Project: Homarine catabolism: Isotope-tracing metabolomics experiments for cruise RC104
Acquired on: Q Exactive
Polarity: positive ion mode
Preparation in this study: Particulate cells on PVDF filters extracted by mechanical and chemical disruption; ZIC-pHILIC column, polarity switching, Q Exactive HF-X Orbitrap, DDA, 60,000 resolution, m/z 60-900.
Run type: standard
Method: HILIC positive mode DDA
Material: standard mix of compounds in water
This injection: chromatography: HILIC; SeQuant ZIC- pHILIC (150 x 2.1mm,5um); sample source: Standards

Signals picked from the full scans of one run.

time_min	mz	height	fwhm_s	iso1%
3.93	107.0494	8.1e3	64	-
3.95	253.1472	2.3e4	9	-
3.95	315.3002	1.6e4	100	-
3.95	258.2788	1.2e4	14	-
3.95	95.0859	1.2e4	87	-
3.95	233.0711	1.1e4	9	-
3.95	73.0654	1.0e4	63	-
3.95	372.3469	1.0e4	24	-
3.95	260.1503	8.8e3	20	-
3.97	164.1070	2.3e4	26	-
3.97	60.0451	2.3e4	57	-
3.97	95.0495	2.2e4	23	-
3.97	148.9933	1.7e4	45	-
3.97	123.0715	1.5e4	11	-
3.97	60.0580	1.4e4	9	-
3.97	166.0499	1.4e4	28	-
3.97	212.0608	9.5e3	9	-
3.99	104.0579	2.7e4	41	-
3.99	166.1626	2.0e4	14	-
3.99	680.4792	1.3e4	16	-
3.99	145.0840	1.3e4	19	-
3.99	708.5105	1.1e4	64	-
3.99	125.0822	1.1e4	28	-
4.01	94.5472	2.2e4	5	-
4.01	384.4024	1.2e4	50	-
4.01	191.1105	1.1e4	59	-
4.01	278.2111	9.8e3	47	-
4.03	124.0428	2.4e4	5	-
4.03	166.0947	9.9e3	11	-
4.03	179.1177	9.7e3	8	-
4.03	165.9712	8.2e3	7	-
4.05	126.0662	1.4e4	22	-
4.05	99.0556	1.3e4	66	-
4.05	197.1283	1.2e4	20	-
4.05	190.0497	1.1e4	20	-
4.05	108.0577	1.0e4	14	-
4.07	122.5472	2.8e4	20	-
4.07	162.1106	8.8e3	9	-
4.07	110.0603	8.5e3	55	-
4.07	213.0930	7.6e3	18	-
